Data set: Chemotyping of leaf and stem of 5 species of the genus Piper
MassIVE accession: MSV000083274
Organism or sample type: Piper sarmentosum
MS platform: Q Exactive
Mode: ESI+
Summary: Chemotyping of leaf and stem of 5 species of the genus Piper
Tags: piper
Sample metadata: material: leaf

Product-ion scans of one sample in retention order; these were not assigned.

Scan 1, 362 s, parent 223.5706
113.9640:55 131.9744:16 141.9587:97 155.9748:30 156.9827:19 159.9692:100 169.0440:35 177.9565:16 191.0389:21 200.9725:55

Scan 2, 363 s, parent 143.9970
70.0133:7 72.0816:5 79.0185:34 80.0165:4 84.9603:100 88.0238:17 91.0284:5 98.0605:6 102.9707:16 120.9812:4

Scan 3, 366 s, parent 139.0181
56.9656:100 79.9495:3 97.0766:3 97.9919:12 111.0920:3 113.9641:8 115.9704:20 116.0026:6 121.0400:10 131.9748:3

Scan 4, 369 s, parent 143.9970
56.9656:4 70.0132:6 72.0815:5 79.0185:34 84.9603:100 88.0238:19 91.0284:4 98.0606:7 102.9707:17 120.9811:4

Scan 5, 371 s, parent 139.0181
56.9656:100 79.9496:3 97.9919:12 98.0969:3 111.0920:3 113.9639:8 115.9703:18 116.0021:5 121.0398:11 122.0684:3

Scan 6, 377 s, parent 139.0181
56.9656:100 79.9496:4 97.9919:13 98.0970:2 113.9640:7 115.9703:16 116.0023:5 121.0400:12 122.0683:2 131.9745:3

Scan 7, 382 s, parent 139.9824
56.9656:3 74.0971:4 80.9457:12 98.9561:6 98.9845:2 116.9664:100 139.9823:76

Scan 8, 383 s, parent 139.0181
56.9656:100 79.9493:3 97.9919:11 111.0918:2 113.9641:7 115.9703:19 116.0021:4 121.0399:12 131.9744:2

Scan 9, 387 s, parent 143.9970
56.9656:5 70.0132:10 79.0185:45 80.0166:5 84.9603:100 88.0238:19 91.0284:6 98.0606:7 102.9707:18 120.9811:5

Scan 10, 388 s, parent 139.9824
56.9656:3 74.0971:4 80.9457:14 98.9561:6 98.9846:3 116.9664:100 139.9822:81

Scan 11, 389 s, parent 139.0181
56.9656:100 72.9378:2 79.9495:2 97.9919:13 113.9640:7 115.9704:18 116.0022:4 121.0401:10 122.0685:2 131.9742:2

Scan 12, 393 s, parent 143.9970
70.0133:10 72.0814:5 79.0185:44 80.0165:5 84.9603:100 88.0238:19 91.0284:5 98.0606:7 102.9708:16 120.9811:5

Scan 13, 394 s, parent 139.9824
56.9656:3 74.0972:3 80.9457:15 98.9562:7 98.9849:3 116.9665:100 139.9823:82

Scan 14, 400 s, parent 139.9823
56.9656:4 74.0971:4 80.9457:13 98.9560:7 98.9846:3 116.9664:100 139.9822:84

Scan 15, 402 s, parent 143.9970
56.9656:6 70.0133:12 72.0815:5 79.0185:55 80.0166:5 84.9603:100 88.0238:24 91.0284:7 98.0606:7 102.9707:16

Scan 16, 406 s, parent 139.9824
56.9656:3 74.0972:3 80.9457:14 98.9560:5 98.9848:3 116.9664:100 139.9823:79

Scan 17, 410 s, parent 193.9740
59.0499:62 60.0533:31 101.0601:68 108.9611:20 135.0441:32 141.9704:22 142.9785:22 152.9485:17 170.9584:22 170.9732:100

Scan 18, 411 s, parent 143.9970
56.9656:5 70.0133:11 72.0814:5 79.0185:57 80.0165:5 84.9603:100 88.0237:24 91.0285:7 98.0606:7 102.9707:16

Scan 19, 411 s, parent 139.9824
56.9655:3 74.0972:3 80.9457:14 98.9560:6 98.9848:2 116.9664:100 139.9823:77

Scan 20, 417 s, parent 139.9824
56.9655:3 74.0972:4 80.9457:15 98.9561:7 98.9845:2 116.9664:100 139.9823:75

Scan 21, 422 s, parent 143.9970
56.9656:6 70.0133:13 72.0815:5 79.0185:62 80.0164:7 84.9603:100 88.0237:28 91.0283:10 98.0606:7 102.9707:16

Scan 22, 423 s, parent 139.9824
56.9656:3 74.0971:4 80.9457:15 98.9561:6 98.9849:2 116.9665:100 139.9823:79

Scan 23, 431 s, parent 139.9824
56.9656:4 74.0971:4 80.9457:14 98.9561:7 98.9848:3 116.9664:100 139.9823:79

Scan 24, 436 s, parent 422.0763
147.0440:16 263.0222:28 277.0378:23 281.0334:23 305.0331:34 321.0280:41 339.0388:37 363.0384:26 381.0496:100 399.0597:46

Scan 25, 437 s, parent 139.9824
56.9656:3 74.0970:4 80.9457:15 98.9561:6 98.9849:3 116.9664:100 139.9823:83

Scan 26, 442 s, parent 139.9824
56.9655:3 74.0971:4 80.9457:15 98.9561:6 98.9844:4 116.9665:100 139.9823:78

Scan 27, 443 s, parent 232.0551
115.0546:11 116.0579:20 147.0441:100 154.0733:9 156.0891:9 174.9915:15 182.0682:9 186.0997:17 193.0021:40 200.0336:10

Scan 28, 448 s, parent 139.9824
56.9656:4 74.0972:5 80.9456:16 98.9560:7 98.9848:3 116.9664:100 139.9823:84

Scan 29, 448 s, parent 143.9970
56.9656:6 70.0132:13 72.0814:5 79.0185:67 80.0165:7 84.9603:100 88.0237:29 91.0284:8 98.0605:8 102.9707:15

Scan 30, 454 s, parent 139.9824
56.9656:3 74.0972:6 80.9457:14 98.9561:6 98.9847:3 116.9664:100 139.9823:78

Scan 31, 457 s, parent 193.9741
59.0499:33 101.0602:28 108.9618:27 130.0167:27 135.0440:24 141.9702:29 142.9785:26 152.9477:27 170.9586:31 170.9734:100

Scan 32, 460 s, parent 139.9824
56.9657:3 74.0972:5 80.9457:13 98.9561:5 98.9846:3 116.9665:100 139.9823:76

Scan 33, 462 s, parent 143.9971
56.9656:5 70.0133:11 72.0815:5 79.0185:59 80.0165:7 84.9603:100 88.0238:27 91.0284:7 98.0605:7 102.9708:17

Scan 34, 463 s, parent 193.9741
59.0499:36 101.0600:22 108.9617:19 130.0172:26 135.0441:44 141.9702:26 142.9787:23 152.9475:20 170.9586:29 170.9734:100

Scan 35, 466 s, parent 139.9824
56.9655:3 74.0970:5 80.9457:13 98.9561:6 98.9847:3 116.9665:100 139.9823:79

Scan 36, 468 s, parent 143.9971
56.9656:6 70.0133:11 72.0815:5 79.0185:54 80.0165:7 84.9603:100 88.0237:25 91.0286:7 98.0605:7 102.9708:16

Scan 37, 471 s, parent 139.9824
56.9657:4 74.0971:6 80.9457:14 98.9561:5 98.9845:3 116.9664:100 139.9823:84

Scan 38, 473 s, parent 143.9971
56.9656:7 70.0133:13 72.0815:5 79.0185:62 80.0165:7 84.9603:100 88.0237:26 91.0285:8 98.0606:8 102.9707:17

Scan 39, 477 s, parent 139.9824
56.9656:4 74.0971:5 80.9458:13 98.9560:6 98.9844:3 116.9664:100 139.9823:81

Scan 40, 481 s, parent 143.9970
56.9656:6 70.0132:13 72.0815:5 79.0185:60 80.0166:7 84.9603:100 88.0237:28 91.0285:9 98.0605:8 102.9707:16

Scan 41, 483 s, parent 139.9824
56.9655:3 74.0971:6 80.9457:13 98.9562:7 98.9847:3 116.9664:100 139.9823:80

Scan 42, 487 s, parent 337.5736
131.0493:59 215.0277:24 216.1019:18 221.0280:32 230.0338:41 248.0341:38 257.0390:55 266.0438:94 272.0444:27 317.0601:100

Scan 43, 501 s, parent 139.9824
56.9654:3 74.0971:6 80.9457:16 98.9562:7 98.9846:3 116.9664:100 139.9823:85

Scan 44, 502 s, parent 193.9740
59.0499:32 108.9616:23 130.0168:25 135.0442:41 141.9705:24 142.9778:24 152.9483:19 162.0637:36 170.9586:31 170.9734:100

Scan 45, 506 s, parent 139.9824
56.9656:4 74.0972:6 80.9457:15 98.9561:6 98.9846:3 116.9664:100 122.0602:2 139.9823:80

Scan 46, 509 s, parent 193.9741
59.0499:31 108.9613:26 111.9686:18 130.0167:29 135.0440:40 141.9706:24 142.9778:23 152.9482:30 170.9583:33 170.9732:100

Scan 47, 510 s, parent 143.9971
56.9656:7 70.0133:15 72.0815:5 79.0185:73 80.0165:9 84.9603:100 88.0237:27 91.0284:9 98.0605:8 102.9707:17

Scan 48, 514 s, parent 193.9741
59.0499:26 101.0602:20 108.9614:30 130.0170:20 135.0442:40 141.9705:28 142.9783:27 152.9484:21 170.9584:31 170.9732:100

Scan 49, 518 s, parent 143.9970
56.9656:6 70.0133:14 72.0815:6 79.0185:71 80.0165:8 84.9603:100 88.0238:29 91.0285:8 98.0606:7 102.9707:16

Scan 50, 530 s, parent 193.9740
59.0499:38 101.0601:20 108.9614:29 130.0166:28 135.0444:44 141.9705:22 142.9782:26 152.9483:22 170.9588:32 170.9733:100

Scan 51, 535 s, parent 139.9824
56.9656:4 74.0972:5 80.9457:14 98.9560:6 98.9847:4 116.9665:100 139.9823:81

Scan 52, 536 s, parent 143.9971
56.9656:7 70.0132:15 72.0814:5 79.0185:70 80.0165:8 84.9603:100 88.0238:30 91.0284:11 98.0605:8 102.9708:16

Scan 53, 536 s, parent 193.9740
59.0499:36 101.0603:24 108.9617:35 111.9690:25 130.0169:42 135.0441:45 141.9704:25 152.9490:25 170.9587:42 170.9735:100

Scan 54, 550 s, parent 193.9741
59.0499:27 101.0601:18 108.9614:27 130.0167:30 135.0442:41 141.9702:32 142.9785:27 152.9480:19 170.9586:25 170.9732:100

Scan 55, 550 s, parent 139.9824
56.9655:4 74.0971:6 80.9458:13 98.9559:5 98.9846:3 116.9665:100 122.0605:2 139.9823:77

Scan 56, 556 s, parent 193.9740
59.0500:29 108.9613:25 111.9686:15 130.0172:28 135.0442:38 141.9704:25 142.9782:28 152.9491:21 170.9584:27 170.9733:100

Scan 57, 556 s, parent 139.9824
56.9656:4 74.0971:7 80.9457:14 98.9561:6 98.9844:3 116.9663:100 139.9822:78

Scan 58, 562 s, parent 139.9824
56.9656:7 74.0971:8 80.9457:15 98.9561:7 98.9849:5 116.9663:100 139.9822:82

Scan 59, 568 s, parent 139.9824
56.9656:6 74.0971:7 80.9457:13 98.9560:7 98.9847:5 116.9664:100 139.9822:78

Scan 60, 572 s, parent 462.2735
77.0059:14 95.0164:24 121.0318:4 145.0680:28 147.0472:100 165.0580:8 189.0943:11 191.0733:27 235.0993:6 409.2252:39

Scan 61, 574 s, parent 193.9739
59.0500:34 60.0533:18 108.9614:31 130.0169:33 135.0440:42 141.9709:30 142.9782:23 152.9482:21 170.9587:37 170.9734:100

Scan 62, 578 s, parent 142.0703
55.0550:31 56.9655:9 57.0707:100 83.0861:9 91.0232:5 101.0966:11 113.9639:9 119.0018:11 119.0545:21 137.0122:5

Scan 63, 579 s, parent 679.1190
369.0284:23 387.0388:92 405.0502:16 411.0385:21 417.0491:43 471.0585:14 513.0709:100 531.0815:60 543.0806:34 651.1216:20

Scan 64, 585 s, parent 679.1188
345.0282:15 369.0282:25 387.0391:100 411.0383:17 417.0496:33 471.0591:12 513.0710:99 531.0812:52 543.0807:32 651.1222:17

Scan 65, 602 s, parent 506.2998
77.0060:13 95.0165:24 145.0681:19 147.0473:100 165.0580:7 189.0943:10 191.0736:28 235.0997:8 453.2519:30 506.3000:7

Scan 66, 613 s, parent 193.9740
59.0499:23 108.9614:23 111.9689:16 130.0170:33 135.0444:43 141.9705:20 142.9783:20 152.9483:16 170.9585:33 170.9733:100

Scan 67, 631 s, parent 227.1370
84.9602:6 90.9772:6 100.1125:3 113.9641:7 124.0736:39 131.9750:1 144.9919:10 161.9700:3 163.0026:19 227.1369:100

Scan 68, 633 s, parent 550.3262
77.0060:14 95.0165:27 145.0681:19 147.0473:100 165.0581:7 189.0942:11 191.0736:29 235.0996:11 497.2784:29 550.3262:10

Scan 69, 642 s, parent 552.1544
161.0598:22 191.0702:23 192.0789:21 193.0863:36 223.0425:100 224.0504:65 225.0582:28 376.1224:18 448.1422:46 552.1541:84

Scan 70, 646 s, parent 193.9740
59.0500:30 60.0533:15 108.9615:32 130.0168:24 135.0444:40 141.9705:21 142.9783:29 152.9476:29 170.9587:31 170.9733:100

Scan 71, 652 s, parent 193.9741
59.0499:35 101.0603:9 108.9614:31 130.0171:38 135.0445:37 141.9708:35 142.9782:27 152.9475:32 170.9587:35 170.9734:100

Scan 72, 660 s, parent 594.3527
77.0059:17 95.0164:25 145.0681:22 147.0473:100 165.0578:7 189.0938:8 191.0735:26 235.0999:11 541.3040:18 594.3478:6

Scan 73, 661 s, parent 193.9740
58.0659:18 59.0500:49 108.9616:36 130.0168:43 135.0446:55 141.9703:30 142.9785:28 152.9487:31 170.9586:33 170.9733:100

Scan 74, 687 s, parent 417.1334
105.0703:4 133.0650:11 161.0598:83 193.0861:100

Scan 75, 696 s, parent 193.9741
58.0659:18 59.0499:54 108.9614:39 130.0174:34 135.0443:66 141.9704:24 142.9781:23 152.9484:40 170.9585:48 170.9733:100

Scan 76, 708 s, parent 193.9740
59.0499:54 101.0599:20 108.9614:37 130.0167:48 135.0444:58 141.9702:31 142.9786:28 152.9472:36 170.9586:39 170.9733:100

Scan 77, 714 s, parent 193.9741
58.0659:16 59.0500:42 108.9615:31 130.0172:41 135.0442:52 141.9705:19 142.9780:26 152.9475:35 170.9590:40 170.9734:100

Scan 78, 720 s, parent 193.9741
58.0660:16 59.0499:34 108.9616:34 130.0170:47 135.0444:41 141.9703:18 142.9782:26 152.9482:28 170.9586:35 170.9734:100

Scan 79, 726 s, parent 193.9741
59.0500:38 101.0603:23 108.9616:39 130.0168:42 135.0441:46 141.9709:28 142.9783:26 152.9478:33 170.9586:38 170.9733:100

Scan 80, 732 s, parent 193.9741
59.0500:44 101.0601:25 108.9614:42 130.0172:49 135.0442:56 141.9703:27 142.9783:25 152.9479:42 170.9586:43 170.9733:100

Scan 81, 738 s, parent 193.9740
58.0659:15 59.0500:39 108.9618:24 130.0169:42 135.0443:48 141.9702:27 142.9786:24 152.9485:33 170.9589:38 170.9733:100

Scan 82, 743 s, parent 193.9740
59.0500:39 101.0600:22 108.9613:27 130.0168:55 135.0440:55 141.9703:28 142.9780:23 152.9475:35 170.9585:43 170.9733:100

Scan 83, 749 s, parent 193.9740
59.0499:39 101.0601:16 108.9613:34 130.0168:50 135.0440:45 141.9706:28 142.9784:25 152.9478:32 170.9590:35 170.9734:100

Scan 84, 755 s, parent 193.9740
58.0659:18 59.0498:36 108.9614:38 130.0170:41 135.0441:45 141.9700:29 142.9782:32 152.9486:29 170.9586:42 170.9732:100

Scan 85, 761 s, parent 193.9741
58.0659:16 59.0500:36 108.9616:32 130.0167:42 135.0444:38 141.9703:22 142.9789:28 152.9477:33 170.9592:33 170.9735:100

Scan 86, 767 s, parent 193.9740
58.0660:18 59.0499:33 108.9615:41 130.0170:42 135.0441:46 141.9706:27 142.9784:18 152.9484:34 170.9586:35 170.9734:100

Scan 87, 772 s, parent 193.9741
59.0498:36 108.9613:36 111.9688:26 130.0171:38 135.0443:55 141.9710:32 142.9783:33 152.9478:32 170.9590:40 170.9733:100

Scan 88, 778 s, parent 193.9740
58.0659:21 59.0500:39 108.9615:33 130.0170:48 135.0442:56 141.9704:24 142.9781:28 152.9469:34 170.9590:48 170.9734:100

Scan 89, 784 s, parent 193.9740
58.0659:19 59.0499:34 108.9614:37 130.0169:48 135.0441:49 141.9703:30 142.9786:21 152.9474:36 170.9589:30 170.9733:100

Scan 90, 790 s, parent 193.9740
59.0499:34 108.9615:30 111.9685:20 130.0167:40 135.0443:61 141.9708:31 142.9782:22 152.9479:23 170.9585:39 170.9732:100

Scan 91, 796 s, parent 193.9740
58.0658:22 59.0498:34 108.9613:30 130.0171:50 135.0442:59 141.9704:23 142.9783:25 152.9479:33 170.9583:38 170.9732:100

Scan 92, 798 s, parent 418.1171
105.0703:5 133.0650:14 161.0599:93 193.0862:100

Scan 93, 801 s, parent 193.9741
59.0500:34 108.9615:28 111.9687:16 130.0169:37 135.0441:47 141.9706:19 142.9783:19 152.9474:25 170.9583:35 170.9733:100

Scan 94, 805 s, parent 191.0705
105.9634:33 113.9641:27 116.9665:14 131.9744:13 133.0649:35 139.9822:33 149.9544:21 161.0598:47 167.9770:100 191.0702:23

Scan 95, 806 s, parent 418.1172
105.0703:5 133.0650:13 161.0598:89 193.0861:100

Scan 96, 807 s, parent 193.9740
59.0498:36 108.9614:32 130.0170:53 134.0681:31 135.0437:41 141.9701:30 152.9475:34 162.0633:61 170.9584:43 170.9734:100

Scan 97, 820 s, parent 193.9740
59.0499:44 101.0601:22 108.9616:38 130.0170:59 135.0442:62 141.9703:29 142.9781:30 152.9484:38 170.9585:42 170.9733:100

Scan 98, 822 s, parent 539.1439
219.0177:58 237.0280:40 293.0696:58 311.0802:82 395.1017:100 413.1120:72 437.1123:79 455.1231:86 479.1233:98 539.1503:90

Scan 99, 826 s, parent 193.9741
58.0659:28 59.0499:41 108.9614:36 130.0170:51 135.0444:50 141.9704:21 152.9483:34 162.0630:23 170.9586:39 170.9733:100

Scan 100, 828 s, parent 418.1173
105.0703:3 133.0650:11 161.0598:82 193.0862:100
